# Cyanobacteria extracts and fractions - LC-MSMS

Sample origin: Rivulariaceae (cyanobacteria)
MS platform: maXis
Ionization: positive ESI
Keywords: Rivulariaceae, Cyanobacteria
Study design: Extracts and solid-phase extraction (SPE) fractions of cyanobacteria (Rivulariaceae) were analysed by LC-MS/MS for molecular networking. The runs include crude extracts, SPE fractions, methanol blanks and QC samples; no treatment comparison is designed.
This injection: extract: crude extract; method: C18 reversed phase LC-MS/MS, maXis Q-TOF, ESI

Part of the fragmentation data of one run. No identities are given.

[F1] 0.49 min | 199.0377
top (70-100%): 105.0388 133.0743 | high (30-70%): 91.0213 107.0547 179.0842 | mid (10-30%): 79.0199 93.0378 117.0406 119.0558 131.0582 134.0783 146.0460 161.0722 182.0633 | low (0-10%): 92.0246 95.0160 135.0884 197.0870

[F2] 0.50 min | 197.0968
top (70-100%): 105.0392 133.0741 | high (30-70%): 91.0214 107.0547 | mid (10-30%): 79.0191 93.0364 119.0570 161.0725 179.0844 | low (0-10%): 95.0169 106.0421 115.0246 118.0470 119.0200 128.0351 131.0592 135.0901 146.0481

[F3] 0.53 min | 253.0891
top (70-100%): 253.0887 | mid (10-30%): 193.0610 237.0815 | low (0-10%): 91.0228 106.0337 108.0488 120.0245 121.0349 133.0287 135.0172 146.0356 152.0438 164.0482 165.0215 166.0263 194.0674 195.0700 211.0691

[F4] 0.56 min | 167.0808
top (70-100%): 122.0310 | high (30-70%): 84.9252 150.0296 | mid (10-30%): 94.0345 103.0220 120.0509 123.0387 138.0269 151.0372 | low (0-10%): 91.0221 104.0200 105.0395 108.0497 120.0161 121.0366 136.0496 149.0186 153.0535

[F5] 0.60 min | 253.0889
top (70-100%): 146.0348 | high (30-70%): 132.0527 137.0201 191.0542 211.0636 229.0747 | mid (10-30%): 91.0209 105.0383 112.9927 118.0355 155.0312 161.0713 179.0812 185.0282 193.0488 230.0747 237.0799 245.0540

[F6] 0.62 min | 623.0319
top (70-100%): 540.0043 623.0322 | high (30-70%): 477.9846 | mid (10-30%): 393.9627 455.9828 475.9900 558.0154 | low (0-10%): 289.9303 331.9427 351.9494 413.9706 415.9663 457.9770 541.0060

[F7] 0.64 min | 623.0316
top (70-100%): 540.0038 623.0317 | high (30-70%): 477.9845 | mid (10-30%): 393.9632 413.9705 415.9662 455.9821 475.9890 541.0078 558.0158 | low (0-10%): 289.9305 291.9248 331.9438 351.9506 353.9460 395.9591 457.9785 478.9849

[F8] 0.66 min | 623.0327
top (70-100%): 540.0040 623.0320 | high (30-70%): 477.9855 | mid (10-30%): 393.9635 413.9698 415.9649 455.9832 475.9887 558.0156 | low (0-10%): 269.9215 289.9294 331.9431 351.9495 457.9800 541.0047

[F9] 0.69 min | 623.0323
top (70-100%): 540.0037 623.0318 | high (30-70%): 477.9863 | mid (10-30%): 331.9438 393.9625 413.9705 415.9652 455.9819 475.9900 558.0165 | low (0-10%): 269.9225 289.9317 290.9157 351.9510 353.9459 457.9779 478.9843 541.0073

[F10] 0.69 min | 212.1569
top (70-100%): 152.1186 | high (30-70%): 170.1311 212.1566 | low (0-10%): 67.0163 79.0183 93.0369 96.0500 109.0713 110.0710 120.0155 122.0311 124.0841 126.1004 152.0461 153.1229 167.1305 171.1355 194.1436

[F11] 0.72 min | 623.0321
top (70-100%): 540.0039 623.0320 | high (30-70%): 477.9853 | mid (10-30%): 393.9631 413.9710 415.9667 455.9818 475.9897 558.0141 | low (0-10%): 269.9228 289.9305 331.9425 333.9381 351.9517 353.9463 373.9564 457.9780 541.0075

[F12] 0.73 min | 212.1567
top (70-100%): 152.1189 | high (30-70%): 170.1310 212.1579 | mid (10-30%): 153.1216 | low (0-10%): 79.0197 84.9258 86.0268 94.0337 95.0180 96.0483 107.0531 109.0719 110.0422 122.0309 124.0475 126.1000 135.0884 152.0451
